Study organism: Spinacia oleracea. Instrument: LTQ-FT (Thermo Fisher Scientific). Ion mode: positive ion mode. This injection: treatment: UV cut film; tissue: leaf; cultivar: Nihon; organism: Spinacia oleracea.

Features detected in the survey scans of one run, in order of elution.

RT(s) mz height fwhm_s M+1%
2219 659.366 1.1e5 11 37
2219 353.269 7.3e4 9 23
2219 1285.652 6.0e4 13 74
2219 691.054 3.7e4 14 -
2219 736.413 3.5e4 11 36
2219 552.847 3.3e4 12 -
2221 505.165 1.8e5 11 35
2221 929.456 8.6e4 9 51
2221 614.274 4.0e4 16 -
2223 691.068 3.5e4 21 -
2223 614.285 3.2e4 23 -
2226 552.854 3.1e4 17 -
2244 476.278 1.7e5 11 23
2244 599.411 5.7e4 15 48
2246 962.564 4.6e4 7 45
2247 487.291 2.4e5 9 25
2247 235.181 1.5e5 50 -
2247 504.318 1.1e5 9 28
2254 364.321 5.0e5 8 21
2275 540.948 6.4e4 140 9
2282 476.278 5.2e5 10 22
2290 235.181 1.5e5 15 -
2294 235.181 1.5e5 29 -
2296 350.117 3.1e4 76 -
2304 679.391 4.9e4 10 36
2333 620.365 3.9e4 12 32
2342 518.325 2.7e5 11 25
2349 679.391 6.8e4 11 32
2349 696.418 3.1e4 11 33
2355 235.181 1.5e5 41 16
2364 423.275 4.3e5 9 24
2364 620.365 1.3e5 13 35
2364 845.543 4.4e4 9 45
2384 1102.823 5.7e4 14 72
2384 1102.572 4.4e4 14 117
2386 518.325 7.4e5 13 24
2386 1470.096 6.3e4 11 37
2386 1469.763 5.1e4 14 86
2386 1470.431 4.8e4 14 27
2389 478.293 4.6e5 11 20
2394 541.282 3.5e4 101 -
2397 599.411 1.8e5 11 42
2401 655.391 3.1e5 12 30
2401 672.418 9.6e4 12 31
2401 637.381 4.3e4 12 35
2416 540.948 6.3e4 212 -
2422 235.181 1.4e5 11 -
2431 478.293 7.3e5 10 20
2431 955.582 4.0e4 10 59
2433 342.337 3.3e4 9 29
2444 497.312 7.3e4 12 28
2444 515.322 7.2e4 12 28
2444 532.349 5.1e4 12 32
2457 655.391 2.9e5 10 31
2457 672.418 1.2e5 12 32
2457 493.338 3.5e4 10 28
2473 235.181 1.3e5 12 -
2481 515.322 8.3e5 12 23
2481 532.349 2.3e5 16 28
2481 1029.639 1.8e5 12 59
2481 353.269 1.1e5 10 21
2481 1046.667 1.0e5 12 59
2481 1123.600 5.1e4 12 71
2483 497.312 1.0e5 14 30
2485 423.275 5.9e4 10 22
2496 540.613 8.5e4 260 11
2503 583.415 6.8e5 12 43
2503 235.181 1.1e5 10 -
2508 454.294 4.7e4 12 19
2530 520.341 3.4e5 14 25
2554 483.273 7.6e4 33 26
2565 936.560 3.8e4 14 45
2567 454.293 7.8e5 14 18
2567 907.581 5.3e4 10 57
2578 235.181 1.2e5 14 9
2589 520.340 5.6e5 15 26
2589 480.309 4.0e4 12 23
2610 540.948 5.7e4 164 5
2624 714.509 3.8e4 177 -
2642 480.309 1.4e5 17 25
2658 235.181 1.4e5 12 -
2748 745.624 3.5e4 509 47
2749 954.619 1.4e5 82 56
2749 1118.728 8.2e4 163 -
2749 788.621 3.5e4 264 -
2753 937.591 2.0e5 59 57
2753 784.587 1.2e5 451 -
2755 1132.744 4.7e4 331 66
2756 1101.700 1.1e5 1334 -
2758 601.427 2.6e5 35 40
2758 756.556 7.2e4 172 47
2760 760.587 3.4e5 380 44
2760 785.591 6.1e4 449 -
2761 775.538 3.3e5 57 43
2761 786.603 2.9e5 67 44
2761 782.572 1.2e5 76 45
2763 613.484 7.0e5 55 39
2766 1119.731 5.9e4 144 -
2768 583.416 4.3e4 10 44
2774 1102.703 8.2e4 1307 -
2830 235.181 1.6e5 75 17
2842 540.948 4.9e4 118 5
2867 778.540 7.0e4 152 -
2882 779.543 3.6e4 152 -
2895 748.510 1.0e5 38 26
2895 601.427 7.2e4 31 44
2900 747.507 2.2e5 38 -
2902 585.452 5.1e5 34 33
2902 764.533 2.2e5 48 45
2902 1494.010 7.0e4 29 92
2902 1355.784 5.8e4 46 91
2938 496.341 6.1e4 56 25
2987 235.181 1.1e5 14 -
3029 1139.656 1.1e5 258 -
3029 871.575 6.4e4 37 51
3029 898.790 3.9e4 49 58
3031 609.282 3.7e5 29 34
3031 376.038 2.7e5 1877 14
3031 235.181 1.8e5 33 16
3031 380.033 7.6e4 129 15
3031 308.001 4.1e4 76 14
3031 872.773 3.1e4 41 56
3033 619.437 3.4e4 10 42
3035 1140.660 8.0e4 252 39
3066 619.437 5.4e4 12 37
3079 607.292 1.1e6 23 36
3081 607.277 3.5e4 26 40
3100 309.998 3.2e4 26 -
3108 308.001 3.4e4 22 19
3113 792.565 3.2e4 19 48
3115 309.998 3.1e4 10 -
3156 309.998 3.2e4 76 -
3167 1123.681 4.4e5 263 63
3167 235.181 1.7e5 166 15
3180 897.631 3.0e4 37 -
3186 607.293 3.3e4 21 41
3201 599.411 5.1e5 18 40
3201 617.421 1.2e5 16 41
3201 615.406 3.1e4 18 39
3218 601.427 4.9e4 15 45
3241 583.416 3.3e4 41 45
3259 792.564 8.6e4 22 50
3265 613.484 9.3e4 20 41
3265 775.538 3.4e4 20 49
3267 235.181 1.1e5 8 -
3286 585.453 6.3e4 25 36
3286 926.587 5.6e4 31 55
3288 1132.743 4.6e4 41 76
3296 235.181 1.7e5 40 -
3302 810.416 2.1e6 10 86
3302 540.614 5.0e5 7 81
3302 235.181 1.8e5 7 15
3302 818.415 8.9e4 7 66
3302 379.039 3.9e4 7 -
3304 609.282 1.4e6 16 33
3304 308.001 2.4e5 9 9
3304 1101.702 2.3e5 12 65
3304 810.387 8.7e4 10 76
3304 350.118 8.2e4 7 13
3304 311.995 6.4e4 10 16
3304 1360.767 3.8e4 12 161
3392 811.420 3.6e5 13 7
